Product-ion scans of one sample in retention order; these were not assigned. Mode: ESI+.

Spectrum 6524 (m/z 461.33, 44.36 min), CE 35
133.11; 1 / 149.06; 1 / 177.21; 3 / 191.05; 16 / 193.00; 100 / 194.06; 17 / 194.98; 2 / 207.07; 76 / 208.09; 15 / 209.03; 18 / 210.01; 2 / 211.01; 4 / 224.89; 10 / 225.94; 2 / 227.05; 2 / 234.09; 1 / 247.83; 2 / 380.10; 2 / 397.20; 1 / 411.18; 1 / 425.10; 1 / 441.21; 1 / 442.18; 2 / 443.24; 3 / 444.38; 2

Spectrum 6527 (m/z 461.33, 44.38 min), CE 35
133.17; 2 / 177.08; 3 / 178.12; 2 / 191.03; 17 / 192.04; 7 / 193.09; 100 / 194.14; 54 / 195.07; 2 / 195.93; 1 / 207.08; 75 / 208.14; 46 / 209.17; 19 / 210.12; 9 / 211.07; 5 / 212.09; 3 / 224.98; 10 / 225.81; 6 / 227.02; 3 / 234.25; 3 / 247.98; 2 / 421.33; 3 / 426.65; 1 / 444.42; 4 / 445.16; 2

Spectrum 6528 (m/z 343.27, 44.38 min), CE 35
109.22; 7 / 111.08; 3 / 121.25; 3 / 123.23; 5 / 133.23; 1 / 135.21; 1 / 137.18; 4 / 151.01; 4 / 165.06; 1 / 175.23; 5 / 193.34; 2 / 207.16; 2 / 247.39; 1 / 249.12; 7 / 280.25; 1 / 297.35; 2 / 301.19; 13 / 307.28; 7 / 311.78; 2 / 323.32; 1 / 324.60; 22 / 325.28; 100 / 326.30; 1 / 327.07; 1 / 333.63; 4

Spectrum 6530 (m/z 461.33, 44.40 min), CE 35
177.01; 3 / 191.02; 16 / 193.03; 100 / 194.05; 16 / 195.13; 2 / 207.05; 80 / 208.08; 11 / 209.03; 18 / 210.08; 4 / 211.09; 5 / 212.17; 1 / 224.92; 11 / 225.96; 2 / 234.00; 2 / 248.02; 1 / 380.22; 2 / 415.48; 1 / 420.23; 1 / 442.04; 2 / 443.23; 4 / 444.63; 2

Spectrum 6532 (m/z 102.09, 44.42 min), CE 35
60.14; 96 / 74.10; 11 / 81.64; 100 / 84.47; 1 / 85.21; 1 / 90.42; 25 / 102.07; 3

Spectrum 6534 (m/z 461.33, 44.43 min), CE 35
133.07; 1 / 177.06; 2 / 191.08; 16 / 192.04; 4 / 193.05; 100 / 194.13; 28 / 195.14; 2 / 207.05; 73 / 208.15; 26 / 209.04; 15 / 210.05; 6 / 211.01; 4 / 212.06; 2 / 224.98; 9 / 225.93; 4 / 233.33; 1 / 234.08; 2 / 421.14; 2 / 444.88; 3

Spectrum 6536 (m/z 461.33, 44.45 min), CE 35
177.12; 3 / 191.06; 18 / 192.02; 3 / 193.07; 100 / 194.09; 16 / 195.12; 1 / 207.07; 74 / 208.14; 14 / 209.07; 18 / 210.04; 4 / 211.04; 4 / 224.94; 11 / 226.04; 2 / 234.03; 1 / 248.05; 2 / 380.22; 2 / 381.19; 1 / 411.08; 2 / 420.18; 2 / 425.07; 2 / 441.21; 2 / 442.60; 4 / 443.33; 4

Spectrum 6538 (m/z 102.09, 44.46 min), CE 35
60.18; 100 / 74.26; 13 / 81.63; 83 / 85.03; 1 / 90.37; 26 / 98.93; 2 / 102.11; 1

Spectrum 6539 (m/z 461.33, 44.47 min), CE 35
133.12; 1 / 177.09; 3 / 191.08; 16 / 193.01; 100 / 194.05; 26 / 195.06; 2 / 207.05; 73 / 208.05; 22 / 209.06; 19 / 210.05; 4 / 210.97; 4 / 211.90; 1 / 224.89; 10 / 225.95; 3 / 227.00; 1 / 233.71; 2 / 247.86; 1 / 421.27; 1 / 444.66; 2

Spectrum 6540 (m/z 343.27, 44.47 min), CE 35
109.27; 3 / 111.23; 3 / 121.18; 3 / 123.24; 6 / 125.19; 1 / 131.22; 2 / 137.23; 4 / 151.22; 2 / 165.21; 2 / 175.14; 5 / 224.98; 1 / 245.22; 1 / 249.26; 5 / 254.75; 1 / 283.07; 2 / 287.38; 2 / 288.67; 1 / 297.16; 2 / 301.14; 11 / 301.98; 2 / 307.37; 7 / 323.56; 2 / 324.59; 17 / 325.23; 100 / 325.86; 1 / 334.36; 2

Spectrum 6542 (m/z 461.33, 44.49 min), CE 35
133.14; 1 / 177.03; 4 / 191.05; 17 / 192.01; 3 / 193.08; 100 / 194.08; 16 / 195.14; 1 / 207.10; 86 / 208.11; 12 / 209.01; 18 / 210.04; 3 / 211.07; 4 / 224.91; 10 / 226.05; 2 / 227.11; 1 / 234.06; 2 / 247.86; 2 / 380.13; 2 / 410.87; 1 / 441.95; 3 / 443.28; 6

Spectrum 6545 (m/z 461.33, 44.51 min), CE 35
177.07; 4 / 191.04; 17 / 193.02; 100 / 194.04; 33 / 207.06; 77 / 208.08; 23 / 209.09; 16 / 210.00; 6 / 211.01; 4 / 212.14; 1 / 225.05; 9 / 226.04; 2 / 233.91; 3 / 247.87; 2 / 421.18; 2 / 443.99; 2 / 445.07; 2

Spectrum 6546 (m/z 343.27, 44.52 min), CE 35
109.21; 7 / 111.27; 2 / 121.25; 1 / 123.26; 8 / 125.20; 2 / 135.07; 1 / 137.26; 2 / 143.02; 1 / 151.08; 2 / 175.08; 5 / 203.22; 2 / 215.20; 1 / 247.20; 3 / 248.99; 4 / 249.72; 2 / 279.23; 1 / 287.24; 1 / 297.39; 2 / 298.28; 2 / 301.19; 12 / 306.58; 1 / 307.23; 3 / 315.00; 2 / 323.46; 2 / 325.17; 100 / 326.27; 1 / 333.58; 2

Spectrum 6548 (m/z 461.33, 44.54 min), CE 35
133.06; 1 / 177.05; 3 / 191.02; 16 / 193.10; 100 / 194.07; 13 / 195.09; 2 / 207.09; 74 / 208.19; 17 / 209.04; 13 / 210.04; 3 / 211.03; 4 / 212.04; 1 / 224.96; 11 / 226.00; 2 / 234.06; 3 / 247.99; 1 / 420.17; 2 / 442.44; 2 / 443.33; 3

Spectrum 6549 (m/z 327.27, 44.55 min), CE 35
97.11; 2 / 109.16; 1 / 111.07; 2 / 115.08; 1 / 123.13; 2 / 129.13; 3 / 131.20; 2 / 137.21; 1 / 141.11; 1 / 143.03; 4 / 155.05; 3 / 157.13; 2 / 169.06; 2 / 171.22; 2 / 183.13; 1 / 185.01; 1 / 197.22; 1 / 199.14; 1 / 213.15; 5 / 227.07; 5 / 249.27; 13 / 281.19; 4 / 291.17; 3 / 309.20; 100 / 326.91; 3

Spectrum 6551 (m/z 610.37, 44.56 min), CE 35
184.14; 100 / 281.15; 1 / 324.23; 1 / 354.20; 2 / 355.05; 9 / 357.67; 1 / 372.17; 1 / 546.18; 3 / 556.91; 1 / 561.02; 2 / 565.13; 1 / 569.27; 3 / 582.38; 2 / 591.58; 6 / 592.56; 2 / 593.42; 2 / 594.15; 1

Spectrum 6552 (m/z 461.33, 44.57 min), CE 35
134.01; 1 / 177.00; 3 / 191.02; 15 / 192.03; 6 / 193.09; 100 / 194.08; 34 / 195.05; 1 / 207.13; 74 / 208.10; 26 / 209.04; 18 / 210.04; 8 / 210.94; 4 / 224.89; 10 / 226.02; 4 / 233.99; 2 / 234.84; 1 / 247.87; 1 / 248.89; 1 / 421.17; 2 / 444.48; 1 / 446.63; 2

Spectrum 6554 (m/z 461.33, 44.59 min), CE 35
133.05; 1 / 165.06; 1 / 177.00; 3 / 191.08; 19 / 193.03; 100 / 194.13; 13 / 195.14; 2 / 207.04; 74 / 208.12; 14 / 209.06; 16 / 209.99; 3 / 211.09; 4 / 224.96; 10 / 226.03; 2 / 234.11; 2 / 248.05; 1 / 420.23; 1 / 442.57; 1 / 443.28; 3

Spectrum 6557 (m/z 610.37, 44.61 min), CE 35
184.09; 100 / 304.11; 2 / 354.65; 7 / 355.30; 5 / 359.01; 1 / 478.38; 1 / 522.42; 1 / 533.67; 1 / 556.43; 2 / 560.88; 3 / 564.37; 1 / 575.97; 1 / 578.40; 1 / 591.72; 6 / 592.50; 9 / 593.64; 1

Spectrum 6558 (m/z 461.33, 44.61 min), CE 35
133.19; 1 / 149.10; 1 / 176.99; 3 / 178.02; 1 / 191.00; 15 / 192.15; 6 / 193.08; 100 / 194.07; 25 / 195.13; 1 / 207.07; 76 / 208.16; 24 / 209.02; 12 / 210.04; 5 / 210.98; 4 / 212.01; 1 / 224.92; 10 / 225.93; 3 / 227.09; 1 / 234.09; 1 / 247.90; 2 / 249.01; 1 / 443.65; 1 / 444.37; 1 / 444.99; 2

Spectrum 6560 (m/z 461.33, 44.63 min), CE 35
133.14; 1 / 176.98; 4 / 191.11; 20 / 192.40; 7 / 193.02; 100 / 194.07; 16 / 195.04; 2 / 207.03; 81 / 208.09; 13 / 209.07; 18 / 210.05; 3 / 211.03; 4 / 224.99; 11 / 226.13; 2 / 226.86; 1 / 234.06; 1 / 248.06; 1 / 380.18; 2 / 411.08; 1 / 419.19; 1 / 420.20; 2 / 421.13; 1 / 424.95; 1 / 442.86; 4 / 443.52; 3 / 444.49; 1

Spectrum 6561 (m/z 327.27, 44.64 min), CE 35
97.14; 2 / 111.18; 2 / 123.13; 1 / 129.04; 3 / 131.00; 1 / 141.24; 1 / 143.08; 3 / 145.03; 1 / 155.14; 2 / 157.18; 1 / 169.22; 1 / 183.10; 1 / 199.36; 2 / 213.14; 8 / 227.20; 4 / 249.21; 10 / 281.26; 3 / 291.31; 4 / 309.20; 100 / 327.05; 1

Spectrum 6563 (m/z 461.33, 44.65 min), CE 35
133.15; 2 / 177.04; 3 / 178.12; 2 / 190.98; 15 / 192.01; 7 / 193.07; 100 / 194.03; 42 / 195.09; 2 / 207.08; 71 / 208.08; 35 / 209.03; 16 / 210.01; 7 / 211.00; 4 / 212.06; 3 / 224.96; 12 / 225.93; 5 / 227.91; 1 / 233.95; 2 / 421.38; 1 / 444.23; 3 / 445.37; 1 / 446.14; 1

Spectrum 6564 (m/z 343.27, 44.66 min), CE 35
109.28; 6 / 111.13; 2 / 121.07; 1 / 123.10; 7 / 125.17; 2 / 136.50; 1 / 137.25; 3 / 149.27; 1 / 151.18; 1 / 159.29; 2 / 161.12; 2 / 175.12; 3 / 179.24; 1 / 247.32; 1 / 248.62; 2 / 249.29; 3 / 279.34; 2 / 283.30; 2 / 287.23; 1 / 297.44; 2 / 301.25; 9 / 307.31; 6 / 325.14; 100 / 325.96; 1 / 326.96; 1 / 333.76; 1 / 334.44; 1

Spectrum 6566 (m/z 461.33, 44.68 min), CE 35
133.09; 1 / 176.92; 3 / 190.98; 18 / 193.09; 100 / 194.09; 14 / 195.01; 2 / 207.12; 81 / 208.08; 13 / 209.02; 17 / 210.19; 4 / 211.01; 3 / 224.44; 2 / 225.06; 10 / 226.00; 2 / 226.86; 1 / 233.87; 2 / 248.00; 1 / 420.05; 1 / 421.23; 1 / 442.22; 2 / 443.32; 4 / 444.71; 1

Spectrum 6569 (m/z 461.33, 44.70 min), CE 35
133.11; 1 / 165.19; 2 / 177.08; 3 / 177.97; 2 / 191.08; 17 / 192.21; 11 / 193.09; 100 / 194.08; 49 / 207.12; 90 / 208.10; 35 / 209.01; 15 / 210.04; 8 / 211.06; 4 / 211.96; 3 / 225.01; 12 / 226.04; 4 / 226.92; 1 / 227.98; 1 / 234.03; 1 / 248.02; 2 / 249.28; 1 / 421.17; 3 / 444.39; 4

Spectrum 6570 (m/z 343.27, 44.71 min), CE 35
109.20; 5 / 111.15; 3 / 123.20; 7 / 137.19; 5 / 151.19; 2 / 161.23; 2 / 165.20; 1 / 171.26; 1 / 174.49; 1 / 175.16; 3 / 181.04; 1 / 185.31; 1 / 189.15; 2 / 193.41; 1 / 202.21; 1 / 207.29; 1 / 221.34; 1 / 233.47; 1 / 247.25; 4 / 249.16; 6 / 261.31; 2 / 301.16; 10 / 307.21; 4 / 312.03; 3 / 315.36; 1 / 324.55; 22 / 325.26; 100 / 333.77; 2

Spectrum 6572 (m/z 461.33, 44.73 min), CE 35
133.10; 1 / 149.20; 1 / 177.09; 3 / 191.07; 16 / 192.17; 3 / 193.06; 100 / 194.08; 16 / 207.04; 79 / 208.14; 14 / 209.02; 16 / 210.05; 3 / 211.05; 3 / 224.89; 10 / 225.91; 2 / 234.08; 2 / 247.92; 1 / 420.00; 1 / 421.13; 1 / 441.49; 1 / 442.73; 2 / 443.39; 3 / 444.37; 2

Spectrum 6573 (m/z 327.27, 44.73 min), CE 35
97.25; 2 / 109.09; 2 / 111.21; 2 / 123.19; 2 / 129.07; 4 / 131.12; 1 / 141.20; 1 / 143.09; 4 / 153.16; 1 / 155.08; 3 / 157.12; 1 / 165.25; 1 / 169.10; 2 / 183.22; 1 / 185.17; 1 / 197.24; 1 / 198.97; 2 / 213.15; 6 / 215.08; 3 / 227.19; 4 / 233.02; 3 / 249.23; 9 / 251.12; 2 / 281.14; 3 / 291.20; 3 / 298.87; 1 / 309.27; 100 / 327.09; 4

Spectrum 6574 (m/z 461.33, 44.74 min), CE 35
177.03; 3 / 191.00; 15 / 193.02; 100 / 194.07; 23 / 195.08; 1 / 207.04; 68 / 208.04; 22 / 209.07; 16 / 210.08; 4 / 211.08; 3 / 224.93; 11 / 225.98; 2 / 234.04; 2 / 248.11; 1

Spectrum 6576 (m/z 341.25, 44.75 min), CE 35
107.26; 1 / 109.23; 2 / 121.17; 4 / 135.19; 5 / 145.20; 1 / 149.22; 2 / 157.07; 2 / 159.15; 2 / 165.20; 1 / 169.28; 2 / 173.23; 2 / 183.22; 1 / 187.20; 3 / 197.24; 1 / 211.23; 1 / 233.10; 2 / 245.20; 2 / 247.25; 10 / 251.17; 1 / 259.15; 2 / 295.20; 1 / 296.39; 2 / 299.28; 7 / 305.34; 4 / 313.29; 1 / 323.24; 100 / 341.20; 1

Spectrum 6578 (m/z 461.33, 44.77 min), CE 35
149.20; 1 / 177.07; 3 / 191.04; 17 / 193.03; 100 / 194.08; 16 / 195.05; 2 / 207.07; 75 / 208.09; 12 / 209.01; 15 / 210.08; 4 / 211.07; 4 / 224.97; 11 / 225.94; 1 / 234.07; 1 / 247.97; 1 / 420.03; 1 / 424.97; 1 / 442.35; 2 / 443.26; 4

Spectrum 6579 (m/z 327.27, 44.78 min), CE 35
95.20; 2 / 97.22; 2 / 109.15; 2 / 111.16; 2 / 129.23; 3 / 143.13; 4 / 152.26; 2 / 153.11; 3 / 154.70; 2 / 155.30; 2 / 157.19; 2 / 169.25; 2 / 171.26; 2 / 199.09; 3 / 213.15; 7 / 215.05; 11 / 227.16; 6 / 228.19; 3 / 229.13; 4 / 233.13; 9 / 248.55; 2 / 249.33; 7 / 251.10; 2 / 281.19; 3 / 291.35; 4 / 299.34; 2 / 309.16; 100 / 327.20; 5

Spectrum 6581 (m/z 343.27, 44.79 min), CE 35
109.23; 7 / 111.13; 6 / 121.25; 2 / 123.24; 7 / 131.23; 1 / 137.18; 4 / 151.28; 3 / 157.27; 1 / 163.47; 2 / 175.14; 8 / 188.70; 1 / 189.33; 1 / 210.69; 2 / 247.35; 4 / 248.78; 2 / 249.39; 5 / 273.34; 2 / 282.24; 2 / 296.79; 2 / 298.61; 2 / 301.30; 15 / 307.21; 5 / 321.88; 2 / 324.45; 18 / 325.31; 100 / 333.86; 5 / 334.82; 2

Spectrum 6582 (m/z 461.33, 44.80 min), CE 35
177.19; 2 / 178.07; 2 / 190.99; 18 / 191.99; 8 / 193.07; 100 / 194.09; 39 / 195.07; 2 / 207.08; 71 / 208.07; 35 / 209.10; 17 / 209.97; 9 / 211.00; 3 / 212.11; 1 / 224.96; 10 / 226.09; 3 / 227.00; 1 / 233.97; 3 / 338.98; 1 / 413.17; 1 / 421.22; 2 / 444.21; 3 / 445.01; 1

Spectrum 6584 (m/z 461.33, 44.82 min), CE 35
177.11; 3 / 191.06; 15 / 193.03; 100 / 194.07; 14 / 195.05; 2 / 207.04; 68 / 208.16; 14 / 209.03; 14 / 210.03; 3 / 211.08; 4 / 211.97; 1 / 224.96; 10 / 225.89; 1 / 233.99; 1 / 248.14; 1 / 397.03; 1 / 411.03; 2 / 420.21; 2 / 442.40; 2 / 443.34; 4 / 444.34; 1

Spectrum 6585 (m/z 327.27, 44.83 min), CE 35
111.25; 2 / 129.10; 5 / 131.14; 2 / 137.23; 2 / 143.13; 3 / 152.17; 2 / 153.17; 4 / 155.18; 2 / 169.04; 2 / 171.24; 2 / 183.15; 2 / 213.08; 6 / 215.12; 17 / 216.04; 2 / 227.10; 7 / 228.21; 6 / 229.16; 8 / 233.02; 17 / 234.21; 2 / 249.11; 10 / 251.08; 5 / 267.19; 2 / 281.11; 3 / 291.27; 6 / 296.44; 2 / 299.21; 2 / 309.21; 100 / 327.10; 5

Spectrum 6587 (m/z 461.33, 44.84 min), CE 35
133.10; 1 / 177.07; 2 / 190.99; 15 / 192.15; 8 / 193.08; 100 / 194.07; 49 / 195.12; 1 / 196.12; 1 / 207.07; 71 / 208.10; 41 / 209.05; 15 / 210.02; 10 / 211.04; 4 / 211.94; 2 / 225.00; 8 / 226.02; 3 / 233.89; 2 / 421.17; 2 / 443.86; 1 / 444.65; 3 / 445.60; 1

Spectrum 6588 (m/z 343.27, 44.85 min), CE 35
109.20; 5 / 111.24; 4 / 121.14; 2 / 123.17; 7 / 135.24; 1 / 137.20; 5 / 147.22; 1 / 151.14; 1 / 165.30; 2 / 175.18; 6 / 185.02; 2 / 211.17; 1 / 227.36; 1 / 245.21; 2 / 246.13; 1 / 248.47; 1 / 249.26; 6 / 282.45; 1 / 287.15; 1 / 293.46; 2 / 297.53; 2 / 301.17; 14 / 307.29; 13 / 324.72; 32 / 325.37; 100 / 326.14; 2 / 333.37; 1 / 334.47; 2

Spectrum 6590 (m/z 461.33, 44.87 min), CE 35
133.04; 1 / 177.10; 3 / 191.04; 16 / 193.01; 100 / 194.07; 16 / 195.02; 2 / 207.11; 80 / 208.12; 12 / 209.03; 16 / 209.99; 2 / 210.94; 4 / 224.86; 10 / 225.94; 2 / 234.00; 1 / 411.09; 1 / 420.11; 1 / 421.09; 2 / 443.21; 4 / 444.45; 2

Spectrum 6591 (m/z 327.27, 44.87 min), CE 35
97.24; 2 / 111.33; 2 / 129.02; 4 / 131.20; 2 / 143.13; 3 / 152.23; 2 / 153.13; 6 / 155.23; 2 / 157.14; 3 / 169.16; 2 / 171.11; 4 / 199.09; 2 / 213.23; 5 / 215.15; 21 / 216.15; 3 / 227.13; 7 / 228.14; 6 / 229.15; 9 / 230.30; 2 / 233.11; 18 / 234.21; 2 / 249.27; 9 / 251.12; 7 / 281.22; 3 / 291.17; 5 / 296.25; 3 / 309.19; 100 / 326.99; 5

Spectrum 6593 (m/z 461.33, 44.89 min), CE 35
133.10; 1 / 177.02; 2 / 178.19; 1 / 191.02; 16 / 192.18; 11 / 193.13; 100 / 194.14; 41 / 194.95; 1 / 207.08; 76 / 208.04; 37 / 209.04; 17 / 210.13; 8 / 211.14; 2 / 211.93; 3 / 224.97; 8 / 225.97; 7 / 233.79; 2 / 248.10; 1 / 421.17; 3 / 444.25; 4 / 445.41; 3 / 453.13; 1

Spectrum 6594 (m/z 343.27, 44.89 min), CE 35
109.18; 7 / 111.22; 4 / 123.23; 6 / 125.22; 1 / 137.26; 5 / 150.87; 2 / 175.18; 4 / 183.08; 1 / 185.08; 1 / 211.02; 1 / 230.12; 1 / 245.28; 1 / 247.32; 4 / 249.24; 7 / 251.09; 2 / 255.16; 1 / 273.24; 1 / 285.31; 1 / 294.25; 1 / 297.04; 2 / 298.16; 2 / 301.20; 12 / 307.11; 4 / 311.46; 2 / 314.67; 1 / 324.42; 13 / 325.31; 100 / 334.95; 2

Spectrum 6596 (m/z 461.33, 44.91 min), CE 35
133.21; 1 / 177.04; 3 / 191.04; 16 / 193.05; 100 / 194.09; 14 / 195.07; 2 / 207.06; 71 / 208.10; 11 / 209.05; 17 / 210.08; 3 / 211.02; 4 / 224.96; 8 / 226.00; 2 / 234.10; 2 / 247.92; 1 / 420.10; 1 / 424.90; 1 / 442.53; 2 / 443.33; 4

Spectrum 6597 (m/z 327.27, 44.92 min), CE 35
97.23; 2 / 111.29; 2 / 129.11; 5 / 141.05; 3 / 143.09; 3 / 152.18; 2 / 153.14; 5 / 155.13; 2 / 157.22; 2 / 169.13; 2 / 171.06; 2 / 185.14; 2 / 199.07; 2 / 213.16; 6 / 215.09; 17 / 227.13; 5 / 228.15; 4 / 229.18; 6 / 233.09; 15 / 234.10; 2 / 249.24; 10 / 251.06; 4 / 281.10; 3 / 291.22; 6 / 296.18; 4 / 299.32; 2 / 309.16; 100 / 327.09; 3

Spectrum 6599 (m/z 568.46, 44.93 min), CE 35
311.36; 11 / 328.22; 2 / 368.34; 100 / 370.97; 3 / 394.42; 2 / 450.37; 2 / 550.21; 1 / 551.40; 2

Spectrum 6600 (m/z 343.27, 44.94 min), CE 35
109.29; 7 / 111.20; 3 / 121.14; 2 / 123.27; 10 / 137.27; 2 / 145.26; 1 / 151.18; 4 / 152.57; 1 / 157.21; 1 / 161.18; 2 / 175.18; 9 / 185.16; 1 / 189.31; 2 / 193.35; 3 / 211.24; 1 / 247.27; 2 / 249.30; 8 / 261.29; 2 / 296.63; 1 / 297.30; 2 / 301.27; 12 / 307.38; 5 / 324.53; 11 / 325.24; 100 / 328.04; 2 / 333.48; 2 / 334.40; 1 / 335.01; 2

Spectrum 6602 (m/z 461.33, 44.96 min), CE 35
133.20; 1 / 149.18; 1 / 177.04; 3 / 191.06; 17 / 192.18; 3 / 193.06; 100 / 194.06; 14 / 195.03; 2 / 207.06; 72 / 208.08; 12 / 209.03; 18 / 210.01; 3 / 211.04; 5 / 224.92; 10 / 225.92; 2 / 227.05; 1 / 234.10; 2 / 248.01; 2 / 420.15; 3 / 421.26; 1 / 442.38; 1 / 443.27; 5 / 445.13; 1

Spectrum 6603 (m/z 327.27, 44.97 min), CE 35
97.14; 2 / 109.21; 1 / 111.16; 2 / 123.16; 2 / 129.16; 4 / 143.11; 4 / 152.14; 1 / 153.10; 3 / 155.20; 3 / 157.11; 1 / 169.08; 1 / 171.24; 2 / 185.12; 1 / 197.22; 1 / 199.18; 2 / 213.21; 6 / 215.15; 10 / 227.32; 6 / 228.19; 3 / 229.24; 4 / 233.14; 11 / 249.21; 10 / 251.22; 2 / 281.18; 2 / 291.24; 4 / 296.29; 2 / 309.19; 100 / 327.11; 2

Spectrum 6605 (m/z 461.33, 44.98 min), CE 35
165.06; 1 / 177.00; 3 / 191.00; 16 / 192.15; 6 / 193.07; 100 / 194.06; 28 / 195.11; 2 / 207.08; 76 / 208.17; 25 / 209.03; 15 / 210.06; 6 / 211.06; 5 / 211.96; 1 / 224.95; 9 / 225.97; 2 / 226.88; 1 / 234.13; 3 / 248.02; 1 / 369.30; 1 / 443.30; 1 / 444.35; 2

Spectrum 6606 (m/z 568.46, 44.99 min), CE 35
311.36; 11 / 328.35; 2 / 368.38; 100 / 370.96; 3 / 394.36; 2 / 450.36; 2 / 519.26; 1

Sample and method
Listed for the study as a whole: Physcomitrium patens, blank sample
Acquired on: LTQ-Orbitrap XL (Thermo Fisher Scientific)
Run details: tissue: gametophore; organism: Physcomitrium patens; treatment: control; strain: Gransden
Project: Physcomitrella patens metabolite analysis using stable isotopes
